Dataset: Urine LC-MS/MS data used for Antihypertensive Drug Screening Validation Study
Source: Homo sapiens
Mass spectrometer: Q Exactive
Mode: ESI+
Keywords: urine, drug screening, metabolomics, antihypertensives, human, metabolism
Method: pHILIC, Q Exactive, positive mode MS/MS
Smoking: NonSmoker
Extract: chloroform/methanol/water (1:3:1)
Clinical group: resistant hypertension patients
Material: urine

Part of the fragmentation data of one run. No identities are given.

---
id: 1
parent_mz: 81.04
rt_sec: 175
mz_values: [54.0343, 53.9977]
intensity_values: [100, 34]

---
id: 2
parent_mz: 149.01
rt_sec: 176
mz_values: [125.9977, 62.9294, 121.9668, 59.0494]
intensity_values: [100, 52, 9, 4]

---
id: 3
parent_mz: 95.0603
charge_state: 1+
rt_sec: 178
mz_values: [53.9977, 54.0343, 95.0601]
intensity_values: [100, 88, 19]

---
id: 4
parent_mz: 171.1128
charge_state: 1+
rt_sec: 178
mz_values: [125.1077, 171.1133, 72.0445, 108.0805, 89.0707, 55.0547, 57.0573]
intensity_values: [100, 87, 23, 9, 8, 7, 4]

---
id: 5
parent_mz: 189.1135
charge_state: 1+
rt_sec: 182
mz_values: [107.0601, 189.1125, 66.0338, 148.0865, 62.9819, 64.9274, 106.9050, 123.9649]
intensity_values: [100, 89, 53, 40, 17, 4, 4, 4]

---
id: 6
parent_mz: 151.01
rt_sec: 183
mz_values: [127.9957, 64.9275, 151.0114, 89.0596, 76.0753, 101.0926]
intensity_values: [100, 57, 24, 17, 5, 5]

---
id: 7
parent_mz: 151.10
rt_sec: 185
mz_values: [127.9959, 64.9276, 89.0596, 123.9649, 134.0596, 55.9361]
intensity_values: [100, 62, 33, 11, 7, 5]

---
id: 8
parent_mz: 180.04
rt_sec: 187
mz_values: [56.9652, 105.0335, 116.0023, 97.9911]
intensity_values: [100, 21, 13, 4]

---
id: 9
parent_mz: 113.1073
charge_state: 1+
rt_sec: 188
mz_values: [70.0650, 96.0808, 113.1069, 95.0600, 58.0655, 72.0811]
intensity_values: [100, 55, 36, 12, 11, 7]

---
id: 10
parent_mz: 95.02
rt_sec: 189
mz_values: [53.9978, 54.0344]
intensity_values: [100, 74]

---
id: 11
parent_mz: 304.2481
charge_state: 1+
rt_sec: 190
mz_values: [111.1163, 69.0699, 199.1682, 55.0547, 91.0543, 53.0027]
intensity_values: [100, 72, 16, 12, 6, 5]

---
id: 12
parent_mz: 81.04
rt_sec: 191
mz_values: [54.0343, 53.9978]
intensity_values: [100, 36]

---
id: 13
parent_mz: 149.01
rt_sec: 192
mz_values: [125.9977, 62.9295, 73.0650, 121.9668]
intensity_values: [100, 41, 9, 8]

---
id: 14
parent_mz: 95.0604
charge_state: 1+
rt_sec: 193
mz_values: [53.9977, 54.0342, 95.0602]
intensity_values: [100, 84, 18]

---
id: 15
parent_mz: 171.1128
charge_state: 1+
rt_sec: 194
mz_values: [125.1077, 171.1135, 72.0447, 89.0711, 55.0543, 84.0810, 57.0574, 108.0805]
intensity_values: [100, 87, 28, 15, 10, 9, 9, 8]

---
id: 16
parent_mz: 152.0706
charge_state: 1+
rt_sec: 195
mz_values: [110.0597, 152.0710, 65.0387, 111.0442, 92.0497]
intensity_values: [100, 67, 26, 16, 5]

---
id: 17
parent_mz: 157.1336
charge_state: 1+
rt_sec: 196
mz_values: [113.1069, 70.0651, 96.0810, 157.1337, 58.0655, 114.0911, 72.0804]
intensity_values: [100, 43, 22, 11, 7, 6, 5]

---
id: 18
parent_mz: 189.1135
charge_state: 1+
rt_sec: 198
mz_values: [107.0602, 189.1127, 66.0339, 148.0863, 133.9639]
intensity_values: [100, 61, 53, 48, 4]

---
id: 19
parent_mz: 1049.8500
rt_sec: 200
mz_values: [143.0164, 89.0055, 145.0111, 144.0196, 115.0215, 329.2141, 331.2163, 330.2182, 91.0020, 161.0270]
intensity_values: [100, 38, 34, 21, 13, 13, 11, 11, 9, 8]

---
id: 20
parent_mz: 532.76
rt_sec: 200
mz_values: [143.0164, 55.0183, 89.0054, 115.0215, 161.0269, 105.0007, 73.0283, 57.0700, 329.2134]
intensity_values: [100, 70, 43, 19, 8, 5, 5, 5, 5]

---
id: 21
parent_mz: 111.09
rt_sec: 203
mz_values: [111.0919, 69.0701, 70.0650, 55.0547, 53.0023]
intensity_values: [100, 28, 27, 6, 4]

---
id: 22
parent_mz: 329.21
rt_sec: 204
mz_values: [55.0180, 98.9840, 143.0163, 89.0056, 115.0215, 191.8784, 57.0700, 247.1705, 276.1345]
intensity_values: [100, 59, 42, 37, 22, 8, 5, 5, 4]

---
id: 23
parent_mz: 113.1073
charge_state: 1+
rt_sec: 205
mz_values: [70.0651, 96.0810, 113.1071, 95.0603, 58.0656, 72.0806, 81.0572]
intensity_values: [100, 53, 28, 15, 10, 8, 5]

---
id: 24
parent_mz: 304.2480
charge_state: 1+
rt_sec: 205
mz_values: [111.1165, 69.0701, 199.1686, 55.0544, 53.0023]
intensity_values: [100, 69, 12, 9, 5]

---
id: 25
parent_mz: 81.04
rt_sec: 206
mz_values: [54.0343, 53.9979]
intensity_values: [100, 40]

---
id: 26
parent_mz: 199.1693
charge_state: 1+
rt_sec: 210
mz_values: [69.0700, 111.1165, 55.0547, 53.0027, 83.0858]
intensity_values: [100, 72, 13, 10, 4]

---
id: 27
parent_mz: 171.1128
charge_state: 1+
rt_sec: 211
mz_values: [171.1132, 125.1076, 72.0444, 55.0543, 89.0708, 108.0805, 57.0574, 112.0758, 126.0904, 84.0810]
intensity_values: [100, 92, 28, 17, 16, 13, 11, 4, 4, 4]

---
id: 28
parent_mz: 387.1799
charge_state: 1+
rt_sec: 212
mz_values: [105.0702, 119.0497, 91.0544, 93.0700, 121.0645, 53.0390, 79.0546, 65.0388, 69.0336, 103.0545]
intensity_values: [100, 43, 24, 11, 9, 8, 8, 7, 7, 6]

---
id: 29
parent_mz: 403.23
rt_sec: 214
mz_values: [119.0486, 120.0528, 331.0911, 129.0179, 91.0544, 185.0816, 238.1136, 168.0805, 92.0573, 226.0884, 68.9971, 157.0143, 237.1131, 259.2938, 198.0909, 191.8785, 241.2778, 121.0509]
intensity_values: [100, 58, 55, 30, 25, 23, 18, 15, 10, 9, 9, 8, 8, 5, 5, 5, 4, 4]

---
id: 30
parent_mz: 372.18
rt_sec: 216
mz_values: [119.0497, 91.0543, 219.1023, 83.0493, 65.0387, 105.0703]
intensity_values: [100, 36, 28, 16, 9, 7]

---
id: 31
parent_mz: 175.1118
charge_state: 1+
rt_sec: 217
mz_values: [119.0496, 91.0543, 175.1118, 65.0387, 131.0861]
intensity_values: [100, 44, 29, 12, 8]

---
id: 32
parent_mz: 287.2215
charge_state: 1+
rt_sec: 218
mz_values: [111.1164, 69.0700, 55.0547, 53.0023, 105.0703]
intensity_values: [100, 96, 17, 12, 5]

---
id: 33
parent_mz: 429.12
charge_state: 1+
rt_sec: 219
mz_values: [301.0280, 411.1116, 209.0212, 107.0132, 153.0183, 236.0289, 79.0180, 94.0649, 429.1221, 237.0171, 105.0703, 111.0920, 112.0758, 253.0297, 119.0486, 127.0194, 225.0345, 120.0528]
intensity_values: [100, 88, 35, 28, 27, 26, 22, 15, 15, 14, 12, 11, 10, 10, 8, 8, 7, 4]

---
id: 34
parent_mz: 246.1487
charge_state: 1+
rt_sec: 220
mz_values: [111.0442, 94.0649, 146.0602, 204.1028, 246.1487, 186.0906, 158.0966]
intensity_values: [100, 36, 20, 19, 18, 17, 8]

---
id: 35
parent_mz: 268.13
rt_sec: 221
mz_values: [98.9839, 120.0526, 119.0496, 91.0543, 92.0572, 69.0335, 65.0387]
intensity_values: [100, 31, 21, 14, 11, 5, 5]

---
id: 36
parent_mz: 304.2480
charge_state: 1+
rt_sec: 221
mz_values: [111.1165, 69.0701, 199.1685, 55.0545, 53.0024]
intensity_values: [100, 76, 14, 11, 6]

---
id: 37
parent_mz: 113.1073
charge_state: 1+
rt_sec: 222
mz_values: [70.0650, 96.0809, 67.0545, 113.1069, 85.0652, 58.0655, 95.0601, 95.0496, 65.0387, 72.0811]
intensity_values: [100, 54, 34, 32, 13, 11, 11, 10, 7, 5]

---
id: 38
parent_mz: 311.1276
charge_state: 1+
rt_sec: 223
mz_values: [119.0486, 91.0544, 175.0394, 293.1174, 251.0710, 175.1121, 121.0281, 105.0703, 65.0388, 107.0490, 79.0539, 131.0862, 189.0538, 95.0495, 191.0340, 53.0390, 163.0380, 103.0547]
intensity_values: [100, 96, 89, 81, 55, 50, 48, 39, 33, 29, 24, 20, 20, 19, 18, 16, 14, 12]

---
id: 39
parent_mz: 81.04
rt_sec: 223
mz_values: [54.0343, 53.9978]
intensity_values: [100, 42]

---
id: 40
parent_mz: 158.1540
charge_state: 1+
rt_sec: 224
mz_values: [158.1531, 102.0912, 57.0702, 72.0805, 70.0649, 53.0023, 98.0961, 100.0755, 114.1108, 117.1027]
intensity_values: [100, 37, 17, 4, 4, 3, 2, 2, 2, 2]

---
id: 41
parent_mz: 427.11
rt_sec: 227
mz_values: [301.0278, 409.0954, 427.1070, 209.0213, 107.0132, 153.0181, 79.0179, 236.0293, 243.0758, 215.0834, 237.0161, 219.0261, 253.0298, 127.0194, 225.0345]
intensity_values: [100, 51, 42, 31, 30, 29, 25, 24, 12, 9, 8, 8, 8, 8, 4]

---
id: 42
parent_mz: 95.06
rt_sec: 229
mz_values: [53.9978, 54.0343, 95.0601]
intensity_values: [100, 73, 13]

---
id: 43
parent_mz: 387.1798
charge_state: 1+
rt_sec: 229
mz_values: [105.0702, 79.0539, 121.0647, 91.0544, 119.0486, 93.0701, 53.0390, 103.0546, 69.0336]
intensity_values: [100, 11, 11, 11, 10, 9, 8, 7, 5]

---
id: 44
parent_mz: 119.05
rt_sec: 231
mz_values: [91.0544, 119.0486, 65.0388, 51.9748]
intensity_values: [100, 48, 43, 4]

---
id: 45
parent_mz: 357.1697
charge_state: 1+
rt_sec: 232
mz_values: [119.0497, 91.0543, 65.0387]
intensity_values: [100, 39, 11]

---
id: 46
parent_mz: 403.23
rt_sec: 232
mz_values: [119.0496, 331.0904, 120.0522, 91.0542, 168.0804, 226.0851, 238.1169, 237.1129]
intensity_values: [100, 56, 40, 29, 15, 12, 7, 5]

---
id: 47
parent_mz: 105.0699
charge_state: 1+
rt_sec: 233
mz_values: [105.0702, 79.0546, 103.0546, 53.0389, 63.9860]
intensity_values: [100, 29, 24, 10, 4]

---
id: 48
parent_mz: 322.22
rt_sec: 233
mz_values: [187.8829, 173.1182, 276.8145, 299.8326, 62.9293, 150.9111, 236.9226, 57.0341, 204.1912, 60.9751]
intensity_values: [100, 45, 33, 29, 14, 8, 8, 7, 7, 6]

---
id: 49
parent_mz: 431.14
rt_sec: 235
mz_values: [96.0809, 431.1364, 414.1156, 413.1272, 301.0272, 107.0130, 153.0177, 79.0178]
intensity_values: [100, 21, 13, 11, 10, 7, 5, 4]

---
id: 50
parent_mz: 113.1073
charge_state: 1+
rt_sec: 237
mz_values: [70.0650, 96.0809, 113.1069, 95.0600, 58.0656, 81.0571, 67.0544, 72.0810, 56.0497, 79.0544]
intensity_values: [100, 58, 39, 15, 13, 7, 6, 6, 6, 5]

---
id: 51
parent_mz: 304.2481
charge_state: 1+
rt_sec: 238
mz_values: [111.1163, 69.0699, 55.0546, 199.1679, 53.0026]
intensity_values: [100, 74, 13, 13, 5]

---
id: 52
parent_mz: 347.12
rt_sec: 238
mz_values: [219.0256, 329.1108, 154.0266, 127.0192, 108.0207, 171.0245, 99.0241, 155.0142, 347.1243, 143.0310]
intensity_values: [100, 90, 31, 25, 24, 15, 13, 13, 9, 8]

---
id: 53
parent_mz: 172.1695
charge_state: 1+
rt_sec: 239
mz_values: [172.1693, 116.1067, 60.0445, 130.1586, 57.0703, 74.0964, 53.0023]
intensity_values: [100, 21, 18, 16, 7, 3, 1]

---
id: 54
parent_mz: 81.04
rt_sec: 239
mz_values: [54.0343, 53.9977]
intensity_values: [100, 37]

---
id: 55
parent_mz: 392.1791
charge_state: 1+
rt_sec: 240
mz_values: [329.1110, 219.0257, 347.1241, 154.0268, 127.0193, 108.0206, 155.0143, 171.0265, 143.0294]
intensity_values: [100, 78, 45, 29, 24, 16, 12, 11, 5]

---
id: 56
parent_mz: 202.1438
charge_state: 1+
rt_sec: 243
mz_values: [114.1280, 160.1330, 156.1389, 102.0909, 55.0547]
intensity_values: [100, 27, 16, 10, 7]

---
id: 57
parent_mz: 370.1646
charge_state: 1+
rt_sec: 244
mz_values: [179.0339, 267.0635, 325.1052, 137.0229, 147.0802, 207.0294, 81.0337, 68.9971, 199.0750, 129.0698, 103.0536]
intensity_values: [100, 42, 25, 22, 11, 7, 5, 5, 4, 4, 4]

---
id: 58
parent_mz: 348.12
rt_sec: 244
mz_values: [330.1154, 220.0309, 219.0254, 154.0266, 127.0191, 155.0289, 108.0205, 155.0143, 128.0218, 172.0279, 171.0244, 99.0241, 156.0167, 143.0310, 109.0245]
intensity_values: [100, 65, 59, 29, 25, 19, 17, 11, 11, 11, 11, 10, 10, 9, 9]

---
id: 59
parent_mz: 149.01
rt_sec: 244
mz_values: [125.9974, 62.9293, 121.9667, 73.0649]
intensity_values: [100, 52, 5, 5]

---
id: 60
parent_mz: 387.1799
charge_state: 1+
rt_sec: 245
mz_values: [105.0702, 119.0497, 79.0545, 121.0646, 91.0544, 93.0700, 103.0546, 53.0390, 69.0336]
intensity_values: [100, 11, 10, 10, 9, 9, 6, 6, 5]
